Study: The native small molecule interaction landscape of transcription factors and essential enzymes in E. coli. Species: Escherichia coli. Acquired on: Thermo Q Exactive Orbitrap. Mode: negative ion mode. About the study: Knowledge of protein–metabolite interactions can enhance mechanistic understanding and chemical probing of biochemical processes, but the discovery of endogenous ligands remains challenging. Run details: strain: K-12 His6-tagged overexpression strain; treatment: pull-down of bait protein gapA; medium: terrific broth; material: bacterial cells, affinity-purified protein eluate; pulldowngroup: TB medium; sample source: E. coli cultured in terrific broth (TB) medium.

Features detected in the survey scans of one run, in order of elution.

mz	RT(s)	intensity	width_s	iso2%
329.288	94	2.7e4	268	-
158.089	94	2.3e4	281	-
170.081	95	1.1e5	21	-
126.091	95	4.4e4	16	-
118.941	95	2.6e4	42	-
228.123	95	2.5e4	5	-
917.700	95	2.4e4	5	-
273.097	95	2.0e4	10	-
111.019	96	4.7e4	387	-
239.092	96	2.4e4	6	-
168.029	96	2.4e4	16	-
331.283	98	2.5e4	9	-
152.034	99	4.7e4	30	-
144.073	99	2.2e4	20	-
125.034	99	2.0e4	230	-
178.902	100	1.3e5	53	-
156.920	100	5.5e4	63	-
772.244	100	2.2e4	11	-
149.063	100	1.7e4	5	-
179.055	101	2.0e4	11	-
111.007	104	3.7e4	347	-
195.138	104	1.6e4	154	-
321.870	109	1.4e4	8	-
242.220	110	2.4e4	302	-
165.091	110	1.9e4	138	-
257.239	110	1.7e4	127	-
215.164	113	1.7e4	119	-
306.859	114	2.6e4	88	-
125.899	114	2.2e4	15	-
174.949	114	2.0e4	44	-
885.694	114	1.7e4	17	-
109.039	114	1.5e4	70	-
215.009	114	1.4e4	68	-
673.765	115	3.7e4	23	-
640.779	115	3.0e4	18	-
779.729	115	2.8e4	15	-
330.999	115	2.7e4	316	-
567.800	115	2.1e4	31	-
832.710	115	1.9e4	8	-
905.690	115	1.7e4	8	-
408.854	116	4.6e4	31	-
946.662	116	3.6e4	19	-
726.747	116	3.2e4	15	-
693.761	116	2.9e4	19	-
312.893	116	2.6e4	29	-
840.698	118	4.3e4	29	-
206.911	118	2.1e4	27	-
628.770	119	5.8e4	36	-
284.898	119	4.7e4	29	-
620.783	119	3.4e4	24	-
681.752	119	2.2e4	14	-
1052.627	119	2.0e4	17	-
799.728	119	1.6e4	9	-
142.040	119	1.4e4	14	-
416.841	120	1.3e5	32	-
456.834	120	6.8e4	32	-
562.798	120	4.6e4	44	-
734.734	120	3.5e4	27	-
375.868	120	3.1e4	22	-
214.908	120	3.1e4	82	-
355.872	120	2.6e4	18	-
246.903	120	2.4e4	31	-
746.744	120	2.2e4	17	-
326.851	120	1.9e4	20	-
288.895	120	1.7e4	24	-
484.829	120	1.7e4	32	-
461.837	120	1.7e4	23	-
962.634	120	1.7e4	9	-
115.919	120	1.2e4	6	-
522.805	122	5.2e4	42	-
701.750	122	1.7e4	12	-
206.928	123	3.5e4	28	-
378.865	123	2.1e4	33	-
774.726	123	1.6e4	15	-
320.872	123	1.3e4	65	-
143.914	123	1.2e4	36	-
200.941	124	4.3e4	35	-
156.951	124	3.0e4	35	-
346.852	124	2.2e4	96	-
500.824	124	1.5e4	9	-
251.128	124	1.1e4	14	-
138.940	125	8.3e4	36	-
116.958	125	7.5e4	44	-
182.930	125	5.6e4	36	-
272.900	125	3.3e4	28	-
220.886	125	2.4e4	23	-
260.879	125	2.1e4	31	-
648.768	125	1.6e4	15	-
418.857	125	1.5e4	37	-
750.707	125	1.4e4	9	-
293.176	125	1.2e4	10	-
141.029	125	1.2e4	35	-
160.948	127	3.5e4	37	-
280.880	127	2.7e4	95	-
243.160	127	1.9e4	40	-
150.063	127	1.5e4	82	-
223.118	127	1.3e4	15	-
472.807	127	1.3e4	19	-
159.083	127	1.2e4	50	-
201.149	127	1.2e4	10	-
